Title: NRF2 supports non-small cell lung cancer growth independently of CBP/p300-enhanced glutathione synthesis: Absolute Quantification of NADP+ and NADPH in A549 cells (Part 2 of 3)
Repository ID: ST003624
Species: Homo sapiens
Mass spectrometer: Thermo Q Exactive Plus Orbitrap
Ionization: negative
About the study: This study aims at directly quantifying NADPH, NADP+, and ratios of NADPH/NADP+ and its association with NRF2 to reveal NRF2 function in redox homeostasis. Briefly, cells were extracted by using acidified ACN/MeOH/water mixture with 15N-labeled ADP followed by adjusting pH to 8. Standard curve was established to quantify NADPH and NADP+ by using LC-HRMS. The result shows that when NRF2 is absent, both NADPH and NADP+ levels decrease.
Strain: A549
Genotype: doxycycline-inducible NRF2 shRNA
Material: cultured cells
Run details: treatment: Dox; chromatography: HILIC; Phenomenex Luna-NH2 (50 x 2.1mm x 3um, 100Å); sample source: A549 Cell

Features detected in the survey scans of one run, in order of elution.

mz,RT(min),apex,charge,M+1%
485.396,0.42,9.3e5,-,-
568.977,0.42,6.5e5,-,-
91.030,0.42,6.1e5,-,-
197.130,0.42,5.5e5,-,-
486.974,0.42,4.7e5,-,-
545.382,0.42,4.6e5,-,-
225.008,0.42,4.0e5,-,-
599.404,0.42,4.0e5,-,-
241.039,0.42,3.8e5,-,-
387.250,0.42,3.3e5,-,-
142.124,0.42,3.1e5,-,-
198.114,0.42,2.7e5,-,-
271.167,0.42,2.7e5,-,-
285.183,0.42,2.5e5,-,-
221.155,0.42,2.5e5,-,-
644.963,0.42,2.1e5,-,-
205.160,0.42,1.9e5,-,-
242.151,0.42,1.8e5,-,-
168.103,0.42,1.8e5,-,-
392.258,0.42,1.7e5,-,-
323.234,0.42,1.5e5,-,-
585.388,0.42,1.4e5,-,-
315.064,0.42,1.4e5,-,-
726.966,0.42,1.4e5,-,-
497.313,0.43,1.9e6,1,26
512.227,0.43,1.6e6,1,30
559.397,0.43,1.6e6,1,39
271.086,0.43,1.4e6,-,-
256.167,0.43,1.2e6,-,-
427.293,0.43,1.0e6,-,-
407.281,0.43,9.8e5,-,-
448.997,0.43,9.6e5,1,14
433.297,0.43,9.5e5,1,26
449.292,0.43,8.4e5,-,-
523.329,0.43,7.7e5,1,36
539.324,0.43,6.4e5,1,28
166.994,0.43,5.9e5,-,-
527.324,0.43,5.4e5,-,-
494.302,0.43,5.2e5,-,-
176.043,0.43,5.2e5,-,-
240.136,0.43,4.5e5,-,-
537.344,0.43,4.5e5,-,-
483.298,0.43,3.4e5,-,-
525.308,0.43,3.4e5,1,29
453.287,0.43,3.1e5,-,-
213.125,0.43,3.0e5,-,-
454.271,0.43,2.6e5,-,-
357.240,0.43,2.6e5,-,-
599.382,0.43,2.4e5,-,-
447.276,0.43,2.3e5,-,-
480.287,0.43,2.1e5,-,-
301.011,0.43,2.0e5,-,-
572.393,0.43,1.9e5,-,-
635.359,0.43,1.7e5,-,-
567.355,0.43,1.5e5,-,-
598.420,0.43,1.3e5,-,-
808.970,0.43,1.2e5,-,-
485.313,0.43,8.7e5,1,23
419.281,0.43,8.1e5,1,24
401.266,0.43,8.1e5,1,24
531.001,0.43,7.2e5,-,-
650.981,0.43,6.6e5,1,19
732.984,0.43,6.1e5,-,-
509.313,0.43,5.1e5,-,-
467.302,0.43,4.9e5,-,-
468.287,0.43,4.7e5,-,-
513.308,0.43,4.4e5,-,-
525.344,0.43,3.8e5,-,-
613.005,0.43,3.4e5,-,-
390.255,0.43,3.3e5,-,-
364.239,0.43,3.3e5,-,-
653.990,0.43,3.0e5,-,-
463.308,0.43,2.9e5,-,-
572.248,0.43,2.9e5,-,-
541.340,0.43,2.9e5,-,-
126.997,0.43,2.5e5,-,-
491.302,0.43,2.4e5,-,-
554.371,0.43,2.3e5,-,-
425.292,0.43,2.3e5,-,-
636.966,0.43,2.0e5,-,-
593.332,0.43,1.9e5,-,-
495.299,0.43,1.8e5,-,-
551.324,0.43,1.7e5,-,-
546.963,0.43,1.6e5,-,-
388.271,0.43,1.5e5,-,-
555.352,0.43,1.3e5,-,-
403.000,0.43,1.2e5,-,-
585.009,0.43,1.1e5,-,-
627.019,0.44,1.7e6,1,21
302.999,0.44,2.3e5,-,-
442.271,0.44,1.9e5,-,-
431.278,0.44,1.8e5,-,-
176.929,0.44,1.7e5,-,-
224.130,0.44,1.5e5,-,-
518.022,0.44,1.3e5,-,-
440.998,0.44,1.3e6,-,-
61.228,0.44,7.9e5,-,-
680.958,0.44,4.8e5,1,26
461.292,0.44,4.1e5,-,-
365.032,0.44,3.0e5,-,-
314.969,0.44,2.5e5,-,-
70.340,0.44,2.4e5,-,-
571.986,0.44,2.2e5,-,-
385.002,0.44,2.2e5,-,-
539.359,0.44,1.9e5,-,-
822.979,0.44,1.8e5,-,-
791.025,0.44,1.8e5,-,-
512.988,0.44,1.8e5,-,-
436.964,0.44,1.7e5,-,-
605.981,0.44,1.6e5,-,-
125.036,0.44,1.2e5,-,-
718.967,0.44,1.1e5,-,-
71.023,0.44,1.0e5,-,-
276.992,0.45,1.4e6,-,-
814.988,0.45,3.6e5,-,-
666.943,0.45,1.8e5,-,-
71.022,0.45,1.8e5,-,-
748.946,0.45,1.7e5,-,-
538.348,0.45,1.5e5,-,-
791.986,0.45,1.5e5,-,-
376.239,0.45,1.4e5,-,-
482.302,0.45,1.3e5,-,-
888.993,0.45,1.2e5,-,-
465.286,0.45,1.2e5,-,-
358.995,0.45,1.2e6,1,14
257.170,0.45,2.6e5,-,-
565.969,0.45,1.9e5,-,-
534.495,0.45,1.7e5,-,-
612.984,0.45,1.6e5,-,-
485.982,0.45,1.4e5,-,-
581.333,0.45,1.2e5,-,-
581.370,0.45,1.2e5,-,-
248.997,0.46,7.7e5,-,-
92.026,0.46,3.9e5,-,-
475.307,0.46,2.1e5,-,-
339.154,0.46,1.9e5,-,-
442.002,0.46,1.9e5,-,-
233.155,0.46,1.8e5,-,-
779.999,0.46,1.6e5,-,-
416.277,0.46,2.6e5,-,-
428.296,0.46,2.2e5,-,-
477.287,0.46,2.0e5,-,-
320.997,0.46,1.8e5,-,-
116.973,0.46,1.8e5,-,-
555.318,0.46,1.4e5,-,-
301.168,0.46,1.3e5,-,-
583.350,0.46,1.3e5,-,-
337.237,0.46,1.1e5,-,-
259.156,0.46,1.0e5,-,-
285.101,0.47,1.2e6,-,-
246.981,0.47,1.0e6,-,-
259.167,0.47,8.0e5,-,-
389.266,0.47,4.7e5,-,-
297.135,0.47,4.4e5,-,-
257.047,0.47,4.0e5,-,-
553.339,0.47,3.8e5,-,-
245.151,0.47,2.9e5,-,-
119.017,0.47,2.6e5,-,-
598.955,0.47,2.6e5,-,-
470.217,0.47,2.5e5,-,-
357.156,0.47,2.3e5,-,-
268.182,0.47,1.9e5,-,-
481.318,0.47,1.9e5,-,-
211.064,0.47,1.8e5,-,-
353.089,0.47,1.6e5,-,-
286.974,0.47,1.5e5,-,-
207.070,0.47,8.7e5,-,-
239.033,0.47,6.0e5,-,-
450.981,0.47,5.8e5,-,-
368.977,0.47,4.2e5,-,-
177.040,0.47,3.3e5,-,-
569.334,0.47,2.3e5,-,-
272.089,0.47,1.6e5,-,-
68.014,0.47,1.4e5,-,-
242.151,0.47,1.3e5,-,-
106.041,0.47,1.2e5,-,-
199.171,0.47,1.2e5,-,-
201.123,0.48,6.9e5,-,-
193.054,0.48,6.6e5,-,-
266.161,0.48,4.3e5,-,-
172.096,0.48,3.4e5,-,-
430.293,0.48,2.5e5,-,-
479.302,0.48,1.9e5,-,-
518.968,0.48,1.8e5,3,57
198.104,0.48,1.8e5,-,-
510.298,0.48,1.1e5,-,-
107.037,0.48,4.9e5,-,-
342.088,0.48,4.6e5,-,-
226.135,0.48,2.6e5,-,-
213.056,0.48,2.2e5,-,-
174.059,0.48,2.2e5,-,-
277.122,0.48,1.6e5,-,-
105.046,0.48,1.5e5,-,-
156.945,0.48,1.1e5,-,-
296.083,0.49,1.2e6,1,15
500.280,0.49,7.4e5,1,33
436.283,0.49,4.1e5,-,-
478.294,0.49,3.3e5,-,-
524.279,0.49,3.0e5,-,-
538.965,0.49,1.6e5,-,-
228.151,0.49,1.3e5,-,-
222.135,0.49,1.3e5,-,-
331.000,0.49,1.2e6,-,-
396.972,0.49,7.5e5,-,-
125.043,0.49,3.8e5,-,-
140.984,0.49,1.8e5,-,-
524.005,0.49,1.4e5,-,-
241.075,0.49,1.3e5,-,-
532.984,0.50,6.8e5,-,-
140.997,0.50,4.8e5,-,-
687.008,0.50,3.8e5,-,-
682.975,0.50,2.6e5,-,-
647.973,0.50,2.5e5,-,-
101.061,0.50,1.7e5,-,-
73.002,0.50,1.0e5,-,-
642.981,0.50,1.4e6,-,-
413.003,0.50,1.4e6,1,15
560.979,0.50,1.3e6,1,19
553.013,0.50,1.2e6,-,-
614.987,0.50,1.0e6,-,-
70.340,0.50,7.9e5,-,-
605.004,0.50,7.6e5,-,-
696.990,0.50,6.4e5,-,-
113.022,0.50,5.9e5,-,-
388.156,0.50,5.9e5,-,-
586.975,0.50,5.4e5,-,-
762.962,0.50,5.3e5,-,-
531.000,0.50,4.6e5,-,-
553.989,0.50,4.5e5,-,-
545.974,0.50,3.3e5,-,-
277.028,0.50,2.9e5,-,-
495.008,0.51,1.1e6,-,-
594.991,0.51,5.9e5,-,-
725.989,0.51,3.3e5,-,-
661.971,0.51,3.2e5,-,-
141.042,0.51,3.0e5,-,-
571.986,0.51,2.7e5,-,-
567.007,0.51,1.9e5,-,-
189.008,0.51,1.6e5,-,-
575.497,0.51,9.5e5,-,-
122.023,0.51,4.1e5,-,-
112.052,0.51,4.0e5,-,-
289.050,0.51,3.7e5,-,-
620.968,0.51,3.1e5,-,-
792.981,0.51,2.7e5,-,-
628.984,0.51,1.8e5,-,-
428.023,0.52,1.6e6,-,-
141.008,0.52,1.6e6,-,-
61.227,0.52,1.1e6,-,-
709.980,0.52,1.0e6,-,-
264.016,0.52,8.0e5,-,-
635.992,0.52,7.4e5,-,-
673.029,0.52,6.0e5,-,-
82.003,0.52,4.1e5,-,-
609.490,0.52,3.5e5,-,-
71.022,0.52,3.1e5,-,-
207.046,0.52,3.1e5,-,-
364.123,0.52,2.5e5,-,-
73.003,0.52,2.4e5,-,-
61.340,0.52,4.9e5,-,-
814.988,0.52,3.8e5,-,-
643.985,0.52,2.6e5,-,-
533.993,0.53,1.3e6,2,37
141.028,0.53,1.3e6,-,-
649.990,0.53,1.1e6,-,-
802.016,0.53,1.0e6,-,-
668.979,0.53,9.3e5,-,-
567.028,0.53,8.7e5,-,-
806.988,0.53,8.3e5,-,-
731.035,0.53,6.7e5,-,-
546.020,0.53,6.2e5,-,-
649.290,0.53,6.1e5,1,47
485.025,0.53,5.2e5,-,-
679.512,0.53,5.1e5,-,-
702.972,0.53,3.9e5,-,-
403.021,0.53,3.8e5,-,-
189.140,0.53,3.8e5,-,-
732.495,0.53,3.4e5,-,-
88.562,0.53,1.9e5,-,-
740.004,0.53,1.7e6,-,-
822.008,0.53,1.5e6,-,-
657.499,0.53,1.2e6,-,-
891.026,0.53,1.2e6,-,-
690.991,0.53,1.1e6,-,-
282.120,0.53,1.1e6,-,-
790.034,0.53,1.1e6,-,-
523.001,0.53,1.1e6,-,-
608.989,0.53,1.0e6,-,-
141.004,0.53,9.5e5,-,-
387.006,0.53,9.4e5,-,-
478.975,0.53,9.3e5,-,-
375.015,0.53,8.9e5,-,-
772.995,0.53,7.8e5,-,-
791.985,0.53,7.7e5,-,-
750.981,0.53,7.0e5,2,54
665.348,0.53,6.4e5,-,-
699.001,0.53,6.3e5,-,-
638.512,0.53,6.3e5,-,-
649.032,0.53,6.1e5,-,-
616.998,0.53,6.1e5,-,-
810.026,0.53,6.1e5,-,-
844.965,0.53,5.9e5,-,-
604.517,0.53,5.9e5,-,-
884.018,0.53,5.5e5,-,-
784.030,0.53,5.3e5,-,-
744.515,0.53,5.0e5,-,-
761.516,0.53,5.0e5,-,-
778.993,0.53,4.7e5,-,-
691.494,0.53,4.6e5,-,-
653.989,0.53,4.4e5,-,-
326.111,0.53,4.3e5,-,-
371.052,0.53,4.3e5,-,-
873.985,0.53,4.1e5,-,-
453.056,0.53,4.0e5,-,-
387.067,0.53,4.0e5,-,-
447.036,0.53,3.7e5,-,-
838.001,0.53,3.6e5,-,-
526.986,0.53,3.5e5,-,-
860.995,0.53,3.4e5,-,-
70.452,0.53,3.3e5,-,-
223.041,0.53,3.3e5,-,-
792.485,0.53,2.7e5,-,-
465.018,0.53,2.2e5,-,-
359.032,0.53,2.0e5,-,-
82.114,0.53,1.8e5,-,-
151.062,0.54,9.5e5,-,-
780.504,0.54,7.9e5,-,-
567.987,0.54,6.7e5,-,-
128.005,0.54,1.4e6,-,-
821.505,0.54,5.5e5,-,-
597.008,0.54,5.3e5,-,-
735.993,0.54,4.2e5,-,-
669.480,0.54,3.0e5,-,-
365.268,0.55,1.8e6,1,24
575.997,0.55,1.6e6,-,-
698.500,0.55,1.1e6,-,-
703.013,0.55,8.0e5,-,-
785.015,0.55,6.9e5,-,-
687.020,0.55,4.9e5,-,-
534.015,0.55,3.2e5,-,-
237.036,0.55,2.6e5,-,-
238.093,0.55,2.3e5,-,-
873.029,0.55,2.1e5,-,-
97.027,0.55,1.6e5,-,-
604.016,0.55,1.5e6,-,-
616.498,0.55,1.2e6,-,-
447.271,0.55,8.5e5,-,-
563.014,0.55,7.2e5,2,36
662.011,0.55,5.6e5,-,-
710.482,0.55,4.9e5,-,-
429.024,0.55,4.4e5,-,-
529.274,0.55,4.3e5,-,-
854.997,0.55,4.1e5,-,-
727.523,0.56,2.0e6,2,46
79.452,0.56,1.6e6,-,-
768.524,0.56,1.5e6,-,-
761.013,0.56,1.4e6,1,33
720.012,0.56,1.4e6,-,-
797.544,0.56,1.2e6,-,-
739.504,0.56,1.0e6,-,-
70.339,0.56,8.9e5,-,-
888.991,0.56,6.4e5,-,-
708.031,0.56,6.2e5,-,-
891.528,0.56,5.4e5,2,68
85.030,0.56,4.8e5,-,-
370.011,0.56,4.8e5,-,-
826.519,0.56,3.5e5,-,-
311.169,0.56,3.3e5,-,-
63.891,0.56,2.8e5,-,-
62.187,0.56,2.7e5,-,-
64.808,0.56,2.3e5,-,-
85.595,0.56,2.1e5,-,-
704.110,0.56,1.6e6,1,21
645.519,0.56,1.2e6,2,42
310.151,0.56,1.1e6,-,-
749.033,0.56,1.1e6,2,48
261.059,0.56,1.0e6,-,-
76.258,0.56,1.0e6,-,-
436.020,0.56,9.4e5,-,-
96.759,0.56,8.8e5,-,-
715.541,0.56,8.7e5,-,-
786.114,0.56,8.3e5,-,-
865.030,0.56,7.8e5,-,-
281.249,0.56,7.7e5,-,-
872.038,0.56,7.3e5,2,55
843.017,0.56,6.8e5,-,-
117.260,0.56,6.3e5,-,-
813.997,0.56,5.4e5,-,-
867.018,0.56,4.9e5,-,-
785.517,0.56,4.7e5,-,-
88.564,0.56,4.1e5,-,-
553.989,0.56,4.0e5,-,-
137.761,0.56,3.9e5,-,-
577.006,0.56,3.9e5,-,-
691.190,0.56,3.6e5,-,-
79.450,0.56,3.5e5,-,-
813.036,0.56,3.3e5,-,-
73.003,0.56,2.9e5,-,-
319.039,0.56,2.9e5,-,-
743.975,0.56,2.7e5,-,-
